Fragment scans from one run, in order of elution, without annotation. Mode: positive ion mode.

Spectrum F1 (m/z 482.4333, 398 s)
<103.035, 4> / <109.101, 4> / <113.130, 5> /
<133.087, 11> / <153.095, 5> / <155.101, 5> /
<173.117, 5> / <177.114, 21> / <178.119, 5> /
<195.126, 8> / <199.128, 5> / <221.138, 10> /
<227.236, 6> / <240.115, 5> / <243.153, 7> /
<255.967, 4> / <261.136, 4> / <271.261, 11> /
<283.175, 28> / <284.181, 7> / <315.287, 7> /
<335.212, 4> / <385.228, 5> / <461.269, 5> /
<465.378, 100> / <466.380, 34> / <467.384, 13> /
<480.399, 5>

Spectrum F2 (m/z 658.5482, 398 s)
<133.087, 25> / <155.096, 9> / <163.032, 9> /
<177.111, 19> / <183.216, 8> / <221.137, 27> /
<225.149, 8> / <227.234, 15> / <233.055, 10> /
<234.066, 16> / <258.051, 8> / <265.193, 9> /
<283.263, 8> / <296.921, 10> / <307.271, 9> /
<315.287, 13> / <318.946, 10> / <350.220, 9> /
<410.188, 9> / <415.342, 8> / <543.384, 10> /
<561.398, 100> / <562.400, 54> / <563.407, 10> /
<597.462, 13> / <641.483, 62> / <642.488, 28> /
<654.766, 9>

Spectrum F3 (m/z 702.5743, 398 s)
<133.086, 17> / <135.114, 9> / <160.144, 11> /
<161.115, 11> / <165.100, 10> / <200.137, 11> /
<219.137, 9> / <221.137, 9> / <222.139, 9> /
<239.087, 18> / <242.137, 9> / <271.258, 12> /
<321.244, 10> / <374.191, 9> / <395.172, 10> /
<395.804, 10> / <398.243, 10> / <400.744, 9> /
<442.280, 13> / <473.191, 10> / <503.364, 10> /
<514.920, 10> / <539.187, 10> / <587.413, 46> /
<605.424, 100> / <606.428, 46> / <685.509, 83> /
<686.511, 27>

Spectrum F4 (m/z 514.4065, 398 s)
<133.090, 8> / <495.390, 34> / <496.392, 6> /
<505.862, 15> / <506.360, 6> / <512.415, 100>

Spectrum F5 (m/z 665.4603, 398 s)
<142.937, 6> / <171.036, 6> / <177.109, 6> /
<188.117, 6> / <193.046, 5> / <195.064, 7> /
<221.078, 5> / <229.147, 5> / <257.248, 5> /
<265.162, 6> / <283.264, 9> / <287.152, 11> /
<369.911, 5> / <376.992, 6> / <438.242, 6> /
<443.276, 5> / <456.768, 6> / <519.936, 8> /
<540.120, 6> / <540.948, 6> / <543.382, 27> /
<544.391, 12> / <583.444, 21> / <584.439, 9> /
<621.380, 7> / <662.890, 7> / <663.334, 100> /
<663.465, 88>

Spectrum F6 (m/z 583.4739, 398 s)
<124.082, 9> / <127.147, 14> / <133.086, 80> /
<169.193, 20> / <177.113, 100> / <178.113, 22> /
<213.221, 16> / <221.139, 61> / <222.140, 9> /
<223.153, 10> / <255.229, 14> / <257.247, 62> /
<265.166, 34> / <283.171, 10> / <283.265, 12> /
<301.273, 45> / <302.279, 18> / <309.194, 25> /
<327.201, 11> / <363.317, 15> / <371.231, 12> /
<397.237, 10> / <408.338, 9> / <415.254, 48> /
<451.364, 10> / <539.417, 20> / <580.365, 11> /
<581.234, 16>

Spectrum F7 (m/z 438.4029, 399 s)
<103.039, 7> / <104.077, 8> / <127.148, 6> /
<133.087, 17> / <135.100, 6> / <141.163, 6> /
<151.097, 6> / <177.111, 10> / <178.112, 7> /
<199.126, 6> / <216.128, 6> / <221.142, 13> /
<227.232, 9> / <239.148, 46> / <240.149, 10> /
<251.139, 6> / <265.161, 6> / <271.260, 6> /
<302.283, 7> / <315.289, 8> / <340.709, 8> /
<354.224, 6> / <378.321, 6> / <415.233, 6> /
<421.352, 100> / <422.314, 6> / <422.354, 35> /
<436.671, 7>

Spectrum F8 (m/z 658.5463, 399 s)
<124.085, 29> / <127.157, 14> / <131.066, 14> /
<133.084, 34> / <175.135, 14> / <177.114, 48> /
<221.138, 44> / <223.069, 14> / <265.165, 28> /
<271.270, 15> / <276.160, 16> / <283.261, 26> /
<310.209, 15> / <315.286, 26> / <317.176, 15> /
<354.231, 26> / <367.144, 15> / <425.226, 15> /
<459.278, 20> / <460.273, 15> / <509.403, 15> /
<516.307, 15> / <561.403, 21> / <641.483, 100> /
<642.489, 73> / <643.485, 17> / <651.408, 15> /
<656.503, 23>

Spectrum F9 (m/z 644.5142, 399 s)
<109.099, 19> / <112.077, 20> / <113.129, 19> /
<133.085, 37> / <177.112, 50> / <199.101, 22> /
<257.247, 40> / <265.168, 25> / <283.264, 29> /
<301.274, 32> / <302.273, 21> / <309.188, 33> /
<314.859, 24> / <337.100, 25> / <340.250, 20> /
<351.740, 21> / <363.314, 22> / <365.134, 24> /
<450.530, 23> / <459.278, 57> / <539.409, 22> /
<561.398, 47> / <562.403, 29> / <627.467, 100> /
<628.471, 37> / <629.483, 23> / <641.479, 32> /
<642.495, 20>

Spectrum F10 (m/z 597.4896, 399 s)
<115.112, 10> / <117.092, 5> / <133.085, 14> /
<173.152, 19> / <177.114, 15> / <213.221, 5> /
<231.198, 6> / <233.178, 5> / <239.143, 5> /
<257.247, 13> / <265.163, 6> / <283.173, 5> /
<289.236, 4> / <301.274, 16> / <309.189, 7> /
<327.205, 5> / <353.218, 8> / <371.224, 5> /
<415.254, 20> / <495.384, 5> / <539.416, 5> /
<583.441, 100> / <584.444, 16>

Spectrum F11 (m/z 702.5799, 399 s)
<133.084, 12> / <177.114, 19> / <178.118, 8> /
<184.208, 8> / <199.123, 8> / <213.230, 8> /
<221.140, 17> / <265.157, 9> / <271.268, 9> /
<295.683, 8> / <311.285, 7> / <315.289, 8> /
<322.921, 7> / <335.266, 9> / <459.270, 10> /
<503.304, 11> / <503.338, 8> / <561.372, 8> /
<587.414, 15> / <605.422, 100> / <606.425, 36> /
<606.877, 8> / <607.431, 8> / <627.455, 11> /
<685.506, 64> / <686.513, 26> / <687.512, 9> /
<700.742, 9>

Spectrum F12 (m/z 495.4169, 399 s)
<117.091, 12> / <133.086, 100> / <134.089, 14> /
<169.196, 11> / <177.113, 57> / <178.118, 9> /
<188.104, 8> / <199.122, 11> / <210.115, 11> /
<213.222, 31> / <221.138, 19> / <232.131, 13> /
<239.146, 8> / <257.248, 39> / <265.164, 9> /
<283.176, 19> / <301.274, 34> / <302.277, 10> /
<309.192, 9> / <323.232, 7> / <327.201, 42> /
<328.205, 11> / <363.307, 7> / <384.235, 10> /
<392.759, 7> / <395.229, 9> / <407.340, 9> /
<451.366, 10>

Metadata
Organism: Homo sapiens
MS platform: maXis
Material: skin swab
Data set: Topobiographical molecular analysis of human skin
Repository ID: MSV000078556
